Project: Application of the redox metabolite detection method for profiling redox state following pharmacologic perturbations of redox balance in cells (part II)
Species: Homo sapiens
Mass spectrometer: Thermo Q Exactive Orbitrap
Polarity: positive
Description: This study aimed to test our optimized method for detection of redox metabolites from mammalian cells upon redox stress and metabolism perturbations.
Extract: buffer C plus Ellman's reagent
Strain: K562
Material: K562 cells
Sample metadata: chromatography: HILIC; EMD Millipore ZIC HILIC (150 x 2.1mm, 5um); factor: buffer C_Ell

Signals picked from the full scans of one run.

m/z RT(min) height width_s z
74.096 0.22 8.0e7 10 1
139.123 0.27 2.5e6 57 -
74.096 0.37 7.0e7 14 1
74.096 0.42 7.2e7 6 1
113.107 0.42 1.5e6 18 -
118.086 0.42 1.3e6 15 -
130.159 0.74 4.9e6 66 -
113.107 0.89 1.1e6 8 -
74.096 0.97 5.0e7 17 -
113.107 1.10 1.1e6 42 -
146.165 1.10 1.1e6 87 -
74.096 1.32 4.7e7 17 -
118.086 1.39 1.4e6 66 -
74.096 1.50 3.7e7 9 -
339.288 1.57 2.3e6 9 -
930.423 1.61 2.2e6 9 -
902.393 1.61 1.8e6 9 -
577.518 1.61 1.7e6 9 -
838.555 1.61 1.2e6 9 1
886.368 1.61 1.2e6 9 -
391.283 1.64 3.6e7 11 1
436.341 1.64 3.1e7 11 1
834.598 1.64 2.1e7 13 1
832.583 1.64 1.7e7 13 1
149.023 1.64 7.9e6 11 1
464.372 1.64 7.7e6 11 1
610.182 1.64 5.1e6 9 1
84.619 1.64 3.9e6 9 -
87.398 1.64 3.8e6 17 -
724.525 1.64 3.5e6 17 -
750.537 1.64 3.2e6 17 1
684.201 1.64 3.0e6 9 1
748.522 1.64 2.7e6 11 1
856.582 1.64 2.4e6 11 1
536.165 1.64 2.3e6 11 1
768.549 1.64 2.0e6 19 1
792.550 1.64 1.9e6 13 1
862.628 1.64 1.9e6 17 1
752.553 1.64 1.6e6 19 -
854.567 1.64 1.6e6 11 1
860.614 1.64 1.6e6 13 1
758.220 1.64 1.5e6 11 1
794.565 1.64 1.4e6 15 -
790.535 1.64 1.3e6 11 1
722.507 1.64 1.3e6 13 1
740.520 1.64 1.2e6 15 1
89.842 1.64 1.1e6 15 -
880.584 1.64 1.1e6 11 1
786.598 1.68 1.5e8 17 1
732.552 1.68 1.3e8 17 1
758.567 1.68 8.5e7 15 1
808.582 1.68 3.5e7 15 1
784.582 1.68 2.7e7 13 1
782.567 1.68 2.6e7 15 1
806.567 1.68 2.3e7 13 1
810.597 1.68 1.6e7 17 1
704.521 1.68 1.2e7 15 1
780.551 1.68 9.8e6 15 1
836.611 1.68 9.7e6 15 1
730.537 1.68 9.4e6 13 1
746.567 1.68 9.2e6 19 1
792.587 1.68 7.4e6 15 1
812.613 1.68 7.2e6 21 1
794.602 1.68 7.1e6 13 1
772.582 1.68 6.6e6 17 1
744.552 1.68 6.1e6 21 1
768.586 1.68 6.0e6 13 1
756.552 1.68 5.4e6 15 1
716.557 1.68 5.2e6 17 1
84.620 1.68 5.1e6 9 -
766.571 1.68 5.1e6 15 1
87.399 1.68 4.9e6 9 -
81.393 1.68 4.3e6 6 -
770.602 1.68 4.1e6 17 1
718.536 1.68 4.1e6 28 1
766.534 1.68 3.0e6 17 1
84.285 1.68 2.7e6 13 -
184.073 1.68 2.6e6 19 -
820.618 1.68 2.5e6 15 1
804.552 1.68 2.3e6 13 1
818.603 1.68 2.3e6 15 1
87.511 1.68 2.3e6 17 -
760.655 1.68 2.2e6 13 1
790.570 1.68 2.1e6 15 1
81.506 1.68 1.9e6 13 -
830.566 1.68 1.8e6 13 1
800.613 1.68 1.7e6 19 1
760.639 1.68 1.5e6 9 1
778.536 1.68 1.5e6 13 1
764.522 1.68 1.4e6 13 1
764.555 1.68 1.4e6 11 1
743.576 1.68 1.4e6 15 -
840.643 1.68 1.2e6 23 1
279.158 1.68 1.2e6 9 -
84.396 1.68 1.1e6 15 -
84.732 1.68 1.0e6 17 -
760.582 1.72 3.4e8 19 1
706.536 1.72 3.0e7 17 1
744.588 1.72 1.4e7 19 1
718.572 1.72 1.4e7 19 1
84.507 1.72 9.5e6 13 -
814.629 1.72 9.3e6 23 1
678.504 1.72 7.0e6 17 1
772.618 1.72 6.0e6 21 1
774.597 1.72 4.9e6 19 1
692.556 1.72 4.2e6 19 1
776.580 1.72 3.4e6 11 1
690.541 1.72 2.8e6 19 1
716.520 1.72 2.1e6 19 1
84.283 1.72 2.1e6 13 -
720.550 1.72 1.9e6 17 1
87.509 1.72 1.8e6 17 -
754.535 1.72 1.8e6 13 1
725.529 1.72 1.5e6 17 -
81.504 1.72 1.5e6 15 -
690.505 1.72 1.1e6 17 -
703.573 1.75 2.6e7 28 1
746.603 1.75 2.6e7 23 1
393.285 1.75 1.6e7 15 1
449.347 1.75 1.0e7 17 1
701.557 1.75 7.3e6 17 1
84.620 1.75 5.1e6 11 -
376.258 1.75 5.0e6 15 1
421.316 1.75 4.7e6 15 1
81.394 1.75 4.2e6 8 -
81.393 1.75 3.4e6 21 -
742.572 1.75 2.5e6 21 -
811.664 1.75 1.8e6 41 1
675.541 1.75 1.7e6 19 -
729.589 1.75 1.1e6 19 -
650.438 1.75 1.1e6 15 1
442.036 1.79 1.3e7 11 1
470.068 1.79 3.3e6 11 1
304.175 1.79 2.4e6 15 -
332.206 1.79 1.2e6 11 -
428.021 1.82 3.9e6 8 -
705.581 1.82 2.7e6 28 -
731.604 1.82 1.3e6 34 -
474.008 1.82 1.2e6 11 -
842.658 1.82 1.1e6 26 1
74.096 1.86 3.2e7 8 -
524.370 1.86 8.1e6 17 1
522.355 1.86 7.4e6 17 1
84.620 1.86 3.7e6 13 -
785.649 1.86 1.4e6 34 -
482.323 1.86 1.2e6 21 -
160.042 1.89 5.4e6 6 -
813.681 1.89 2.1e6 56 -
496.339 1.93 1.2e7 19 1
113.060 1.93 3.3e6 11 -
288.289 1.93 1.9e6 21 1
264.180 1.93 1.2e6 8 -
219.122 1.96 1.8e6 11 -
149.060 1.96 1.5e6 11 -
494.323 1.96 1.3e6 17 1
236.149 1.96 1.2e6 8 -
217.107 1.96 1.1e6 8 -
380.163 2.00 3.3e8 13 1
335.105 2.00 3.3e8 11 1
160.042 2.00 2.0e8 11 1
176.070 2.00 8.0e7 8 1
408.194 2.00 1.8e7 13 1
352.132 2.00 9.1e6 8 1
357.087 2.00 7.8e6 11 1
691.185 2.00 3.9e6 8 -
307.110 2.00 3.8e6 11 1
373.061 2.00 2.9e6 8 1
91.054 2.00 2.4e6 11 -
189.069 2.00 1.7e6 11 -
309.126 2.07 1.7e7 11 1
343.294 2.07 2.2e6 13 1
432.280 2.07 1.1e6 11 -
74.096 2.11 2.9e7 9 -
388.253 2.11 1.4e6 9 -
344.227 2.14 2.4e6 9 -
74.096 2.18 2.8e7 9 -
300.201 2.18 1.9e6 9 -
135.101 2.18 1.4e6 9 -
124.087 2.21 5.5e6 34 1
180.102 2.21 1.3e6 9 -
573.237 2.25 8.8e6 9 1
528.179 2.25 6.8e6 9 1
239.148 2.25 4.6e6 9 -
192.159 2.25 3.6e6 9 1
353.116 2.25 2.0e6 9 -
256.175 2.25 1.1e6 6 -
74.096 2.32 2.6e7 11 -
195.122 2.36 1.2e7 15 1
74.096 2.39 2.7e7 9 -
240.180 2.39 1.9e6 15 1
139.123 2.43 1.9e6 17 1
114.091 2.43 1.1e6 17 1
160.075 2.46 1.6e6 13 1
118.086 2.54 1.5e6 11 1
189.098 2.57 1.1e6 13 -
74.096 2.61 2.3e7 9 -
194.081 2.61 3.2e6 13 1
239.138 2.61 1.4e6 17 -
124.087 2.64 4.0e6 28 -
151.096 2.68 1.0e7 11 1
168.123 2.68 2.2e6 11 -
355.063 2.68 1.2e6 13 1
196.154 2.68 1.1e6 11 -
74.096 2.72 2.8e7 26 1
298.096 2.72 2.4e7 15 1
220.176 2.75 2.3e6 19 -
175.092 2.75 1.6e6 9 -
472.208 2.75 1.5e6 15 -
248.207 2.79 1.8e7 19 1
175.111 2.79 8.1e6 11 -
175.108 2.79 3.0e6 15 -
131.058 2.79 2.3e6 17 -
175.058 2.79 2.2e6 13 -
175.131 2.79 1.9e6 15 -
175.119 2.82 1.2e9 15 1
130.061 2.82 2.2e8 17 1
197.101 2.82 2.8e7 11 1
371.212 2.82 2.6e7 11 1
349.230 2.82 2.5e7 13 1
176.116 2.82 1.7e7 17 1
213.075 2.82 2.4e6 11 -
130.066 2.86 1.8e6 13 -
175.181 2.90 1.6e6 6 -
124.087 2.93 4.2e6 15 -
79.021 2.97 8.1e6 9 -
175.113 2.97 2.2e6 6 -
75.100 3.00 1.1e6 32 -
123.055 3.04 4.8e7 11 -
380.163 3.04 1.1e6 45 -
246.169 3.07 2.1e7 15 1
167.093 3.07 3.1e6 13 1
417.020 3.07 1.1e6 17 1
74.096 3.11 1.8e7 9 -
146.165 3.11 1.1e6 24 1
97.076 3.15 6.0e6 11 1
144.982 3.15 1.9e6 17 -
355.063 3.18 2.3e7 15 1
74.096 3.18 1.9e7 9 -
477.949 3.29 4.7e6 34 1
505.981 3.36 1.1e6 30 1
124.087 3.40 3.7e6 17 -
185.092 3.47 2.6e6 19 1
118.086 3.47 1.4e6 47 -
284.196 3.47 1.1e6 54 -
74.096 3.51 1.5e7 9 -
353.116 3.51 1.5e7 30 1
377.145 3.51 1.5e6 21 1
171.084 3.54 6.8e6 9 1
152.070 3.54 6.2e6 6 -
127.086 3.54 1.7e6 13 1
74.096 3.58 1.7e7 13 1
232.154 3.58 1.1e7 17 1
170.081 3.61 7.7e7 15 -
175.119 3.61 1.0e7 11 -
309.126 3.61 1.5e6 28 -
474.008 3.65 4.8e7 26 1
74.096 3.68 1.3e7 28 -
878.876 3.68 5.4e6 21 1
873.920 3.68 2.4e6 21 1
445.952 3.68 1.1e6 28 -
168.065 3.75 4.0e6 13 1
150.055 3.75 1.4e6 13 -
445.977 3.79 2.0e8 30 1
450.932 3.79 1.8e7 21 1
466.907 3.79 4.2e6 26 1
276.195 3.79 1.7e6 90 -
118.086 3.79 1.3e6 40 1
846.903 3.82 2.9e6 13 1
410.940 3.82 2.2e6 30 1
687.213 3.82 2.0e6 73 1
335.105 3.93 6.2e7 32 1
74.096 4.14 8.7e6 28 -
442.036 4.25 1.1e7 42 1
136.062 4.28 7.2e6 11 1
413.982 4.28 3.2e6 19 -
290.123 4.35 1.2e6 17 -
218.138 4.43 5.0e6 17 1
418.008 4.46 1.3e6 36 -
114.066 4.50 2.9e7 15 1
414.042 4.57 2.5e6 32 -
417.996 4.57 1.2e6 34 -
414.005 4.60 7.8e8 34 1
809.976 4.60 1.4e7 32 1
120.081 4.60 7.2e6 6 -
378.968 4.60 7.0e6 34 1
413.976 4.64 5.7e6 32 -
220.117 4.67 2.8e8 23 1
74.096 4.67 6.4e6 6 -
202.107 4.67 5.8e6 21 1
413.982 4.67 3.9e6 23 -
121.084 4.67 2.5e6 6 -
184.097 4.67 1.9e6 23 -
245.095 4.71 6.1e6 13 1
103.054 4.71 1.7e6 6 -
511.138 4.71 1.5e6 25 1
353.116 4.74 1.6e8 13 1
198.087 4.74 2.0e7 11 1
309.126 4.74 1.8e7 11 1
687.213 4.74 5.1e6 13 1
160.042 4.74 2.7e6 13 -
158.117 4.74 1.1e6 17 -
166.086 4.78 2.5e8 15 1
120.081 4.78 1.6e8 15 1
562.057 4.78 5.6e6 15 1
103.054 4.78 4.4e6 8 1
172.106 4.78 4.2e6 15 -
149.060 4.78 2.8e6 15 1
126.101 4.78 2.4e6 13 -
398.976 4.78 1.9e6 13 1
131.049 4.78 1.8e6 15 -
118.065 4.78 1.1e6 15 -
176.113 4.81 1.2e7 13 -
129.104 4.81 6.2e6 13 -
171.076 4.81 2.8e6 13 1
120.083 4.81 1.9e6 8 -
118.086 4.81 1.3e6 25 -
120.085 4.81 1.2e6 11 -
166.092 4.81 1.1e6 13 -
146.081 4.85 1.2e6 8 -
124.087 4.88 3.6e6 13 1
786.599 4.88 1.1e6 75 -
294.154 4.92 2.0e6 23 1
418.960 4.99 2.2e7 36 1
814.932 4.99 7.9e6 38 1
239.139 4.99 1.3e6 146 -
434.934 5.13 2.8e6 43 -
112.050 5.13 1.5e6 17 1
124.087 5.17 3.7e6 19 -
86.096 5.17 3.7e6 6 -
141.066 5.17 2.1e6 17 1
142.062 5.20 1.4e6 15 -
74.096 5.24 7.6e6 17 -
87.100 5.24 1.1e6 6 -
528.074 5.28 2.5e6 15 1
118.086 5.28 2.2e6 28 -
836.913 5.28 1.6e6 28 -
132.102 5.31 2.0e8 9 1
86.096 5.31 5.8e7 15 1
209.092 5.31 5.1e6 15 1
192.065 5.31 1.6e6 15 1
74.096 5.35 8.0e6 6 -
139.119 5.35 4.0e6 11 -
132.107 5.35 1.5e6 13 -
86.096 5.38 5.2e7 9 1
171.113 5.38 3.5e6 147 1
132.097 5.38 1.2e6 13 -
370.233 5.38 1.1e6 17 1
259.103 5.45 1.1e6 15 1
204.113 5.56 1.3e6 17 1
204.123 5.60 1.5e8 17 1
74.096 5.63 7.5e6 26 -
162.076 5.67 3.8e6 17 1
86.096 5.70 5.4e7 15 -
300.120 5.70 1.2e6 19 1
130.086 5.74 1.6e6 13 1
112.050 5.74 1.5e6 15 -
132.102 5.77 1.6e8 15 1
139.119 5.77 3.4e6 15 -
87.100 5.77 3.1e6 15 -
127.061 5.77 3.1e6 15 1
132.097 5.81 1.2e6 15 -
132.097 5.81 1.1e6 11 -
118.081 5.81 1.1e6 9 -
86.096 5.85 4.6e7 13 1
235.165 5.85 3.6e6 11 1
118.086 5.88 2.1e8 13 1
119.089 5.88 1.2e7 13 1
74.096 5.92 5.9e6 6 -
118.090 5.92 1.2e6 13 -
130.159 5.95 2.3e6 79 1
248.149 5.99 1.1e6 17 1
74.096 6.03 5.9e6 43 -
155.054 6.06 1.2e7 13 1
133.072 6.06 3.3e6 15 1
130.050 6.06 1.6e6 13 -
150.058 6.10 5.7e7 17 1
188.070 6.10 3.1e7 20 1
199.107 6.10 1.3e6 20 -
146.060 6.10 1.1e6 20 1
205.097 6.13 3.0e7 20 1
133.032 6.13 1.1e7 20 1
227.079 6.13 3.5e6 17 1
104.053 6.13 2.9e6 17 -
156.072 6.13 2.9e6 17 -
216.134 6.13 1.7e6 20 -
409.186 6.13 1.2e6 15 1
243.052 6.21 1.1e6 22 1
687.214 6.24 1.5e6 19 1
282.119 6.28 1.0e6 19 1
335.105 6.32 7.4e6 15 1
219.097 6.35 3.6e6 13 1
241.079 6.39 3.5e6 11 1
280.138 6.39 1.9e6 11 -
130.050 6.42 7.0e7 9 1
388.986 6.42 9.8e6 9 1
259.092 6.42 5.1e6 9 1
84.044 6.42 3.5e6 9 1
653.103 6.42 3.4e6 11 1
404.960 6.42 1.6e6 9 -
348.994 6.42 1.4e6 11 1
